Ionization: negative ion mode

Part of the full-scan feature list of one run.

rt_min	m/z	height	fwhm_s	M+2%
1.69	195.977	6.5e1	5	-
1.70	259.012	3.2e2	12	-
1.70	274.990	2.1e2	12	-
1.70	868.945	9.9e1	12	-
1.70	248.847	9.7e1	12	-
1.70	195.033	9.0e1	12	-
1.70	527.961	6.7e1	10	-
1.70	1136.028	6.3e1	4	-
1.70	692.011	5.6e1	8	-
1.71	739.041	2.7e2	16	-
1.73	526.948	1.7e2	8	-
1.75	456.945	7.5e1	6	-
1.87	763.215	1.4e2	3	-
1.89	427.146	8.9e1	4	-
1.89	611.139	2.3e3	3	13
1.89	665.062	2.2e2	4	33
1.89	664.055	2.1e2	4	-
1.89	649.099	1.1e2	4	-
1.89	709.108	9.9e1	4	-
1.89	970.174	8.7e1	4	-
1.89	306.080	8.2e1	4	-
1.91	513.146	2.2e2	5	-
1.91	1339.409	8.5e1	4	-
1.93	326.112	5.7e1	3	-
1.97	645.189	1.5e2	4	-
1.98	763.215	1.3e2	3	-
2.02	647.200	1.1e2	3	-
2.05	685.174	1.3e2	5	-
2.09	645.191	1.3e2	4	-
2.10	645.183	1.5e2	4	-
2.19	340.129	1.0e2	3	-
2.23	303.073	1.1e2	4	-
2.25	580.145	2.4e2	3	-
2.26	363.036	6.2e1	5	-
2.27	362.032	1.3e2	6	-
2.28	643.113	1.1e2	4	-
2.29	372.026	2.5e3	2	-
2.29	374.041	5.1e2	4	-
2.29	783.042	5.6e1	3	-
2.30	373.043	5.8e2	3	-
2.30	325.108	6.1e1	3	-
2.31	909.171	1.1e2	3	-
2.31	470.961	6.6e1	5	-
2.32	536.110	6.3e2	4	-
2.33	147.065	1.3e2	3	-
2.38	418.088	7.0e1	3	-
2.39	464.073	3.2e2	3	21
2.40	481.056	2.2e2	3	-
2.41	224.055	3.1e2	3	-
2.41	163.038	6.5e1	4	-
2.43	208.060	1.5e2	3	-
2.43	179.038	1.0e2	3	-
2.44	341.092	1.9e2	3	-
2.46	303.071	3.8e2	3	-
2.46	401.986	1.1e2	3	-
2.46	660.065	5.7e1	2	-
2.53	309.066	1.0e2	4	-
2.55	374.056	5.9e1	3	-
2.56	164.071	7.6e1	3	-
2.56	341.085	6.1e1	3	-
2.58	407.034	5.5e2	3	-
2.58	479.040	1.3e2	4	-
2.58	463.048	1.3e2	3	-
2.59	408.028	5.9e2	3	-
2.59	422.024	4.2e2	4	-
2.59	504.945	8.5e1	3	-
2.59	424.028	7.1e1	4	-
2.62	431.118	9.2e1	3	-
2.65	167.036	6.3e1	4	-
2.66	382.100	1.1e2	3	-
2.66	315.073	1.9e2	3	-
2.67	376.062	1.1e2	3	-
2.68	374.055	7.6e2	3	-
2.70	421.134	9.0e1	3	-
2.71	461.131	1.1e2	3	-
2.71	218.105	6.9e1	3	-
2.74	727.187	7.3e1	5	-
2.77	138.055	1.5e2	3	-
2.83	404.002	1.5e2	3	-
2.86	197.047	7.2e1	3	-
2.87	478.078	2.7e3	3	-
2.87	479.090	5.7e2	3	-
2.87	480.086	5.3e2	3	-
2.87	577.008	1.2e2	3	-
2.87	414.094	6.0e1	2	-
2.88	353.100	8.6e1	3	-
2.92	385.114	1.5e2	2	-
2.92	593.170	1.3e2	3	-
2.93	533.151	2.4e2	3	-
2.97	727.191	4.8e2	3	8
2.98	386.059	3.7e2	3	-
3.12	306.078	9.7e1	3	-
3.13	390.134	7.4e1	3	-
3.14	508.097	2.4e2	3	-
3.16	323.131	7.5e2	4	-
3.20	286.065	3.2e2	4	-
3.20	624.040	2.0e2	3	-
3.20	153.019	1.4e2	3	-
3.20	429.986	1.3e2	5	-
3.20	384.985	9.2e1	3	-
3.21	625.046	1.3e2	3	-
3.21	152.011	1.0e2	3	-
3.21	501.074	6.6e1	3	-
3.21	710.074	6.0e1	2	-
3.22	371.098	5.9e2	3	-
3.22	161.081	1.6e2	3	-
3.22	191.037	9.5e1	3	-
3.23	135.044	7.2e1	3	-
3.23	203.084	6.1e1	4	-
3.24	137.020	1.2e2	3	-
3.26	193.049	7.8e1	2	-
3.28	486.046	9.8e1	4	-
3.29	195.067	6.6e1	3	-
3.30	388.080	1.1e2	3	-
3.31	551.176	3.4e2	3	7
3.31	343.070	1.3e2	2	-
3.31	713.220	5.6e1	3	-
3.36	209.044	2.8e2	2	-
3.37	591.021	3.2e2	2	20
3.38	985.213	5.9e2	3	-
3.38	492.624	2.6e2	2	-
3.38	496.107	2.2e2	3	-
3.38	1039.126	1.3e2	2	-
3.38	642.975	6.7e1	4	-
3.39	493.087	4.0e3	2	-
3.39	494.096	3.6e3	3	-
3.39	492.769	8.0e2	2	-
3.39	428.104	5.6e2	3	-
3.39	572.058	3.2e2	3	-
3.39	371.099	2.6e2	5	-
3.39	1489.197	1.0e2	2	-
3.40	940.163	9.3e2	3	34
3.40	993.079	3.0e2	2	-
3.40	860.213	1.7e2	3	-
3.40	1441.144	9.7e1	3	-
3.40	962.148	9.4e1	2	-
3.40	290.988	7.8e1	4	-
3.40	574.062	6.9e1	3	-
3.40	821.169	5.9e1	4	-
3.40	1024.179	5.9e1	4	-
3.41	447.687	4.9e2	2	-
3.41	815.157	4.4e2	3	-
3.41	388.073	3.9e2	3	-
3.41	895.112	3.7e2	3	27
3.41	450.050	3.5e2	4	-
3.41	948.029	2.7e2	2	-
3.41	447.553	2.6e2	2	-
3.41	479.047	2.4e2	4	-
3.41	527.015	1.8e2	3	-
3.41	919.079	1.1e2	4	-
3.41	817.157	1.1e2	3	-
3.41	481.052	6.2e1	4	-
3.42	463.052	1.1e2	5	-
3.42	445.041	6.1e1	4	-
3.42	451.051	2.4e2	5	-
3.42	545.972	1.4e2	4	-
3.43	417.104	2.9e2	3	-
3.44	385.114	4.5e2	3	-
3.44	771.234	2.4e2	2	-
3.44	224.066	1.6e2	3	-
3.44	530.033	1.2e2	3	-
3.44	208.036	8.4e1	3	-
3.44	531.036	7.4e1	4	-
3.48	551.178	6.2e1	2	-
3.53	388.072	7.2e2	3	-
3.54	446.116	2.7e2	3	-
3.54	247.062	6.7e1	4	-
3.56	755.203	4.1e2	3	11
3.57	455.099	6.5e1	8	-
3.63	315.029	6.1e1	3	-
3.66	885.258	6.7e1	3	-
3.68	371.098	2.6e2	4	-
3.68	683.250	1.0e2	4	-
3.68	487.109	6.0e1	3	-
3.69	521.202	1.4e2	3	-
3.70	508.098	4.0e2	6	-
3.70	247.062	1.2e2	4	-
3.70	510.099	7.1e1	3	-
3.70	447.060	7.1e1	4	-
3.72	351.123	8.4e1	3	-
3.74	223.060	2.2e2	3	-
3.74	1133.301	1.5e2	4	41
3.74	554.032	6.6e1	2	-
3.75	739.204	2.7e3	3	11
3.75	385.115	1.8e2	4	-
3.75	501.124	1.5e2	4	-
3.75	838.134	1.3e2	2	-
3.75	837.171	8.4e1	3	-
3.75	1085.297	1.3e2	3	-
3.76	443.998	1.3e2	3	-
3.79	371.101	1.4e2	5	-
3.80	514.162	1.2e2	3	-
3.80	434.060	7.0e1	3	-
3.81	450.054	8.7e1	3	-
3.81	389.128	6.8e1	4	-
3.82	551.175	3.0e2	5	-
3.82	310.093	7.9e1	3	-
3.83	531.041	2.5e2	5	26
3.83	501.082	9.8e1	3	-
3.83	396.174	6.4e1	3	-
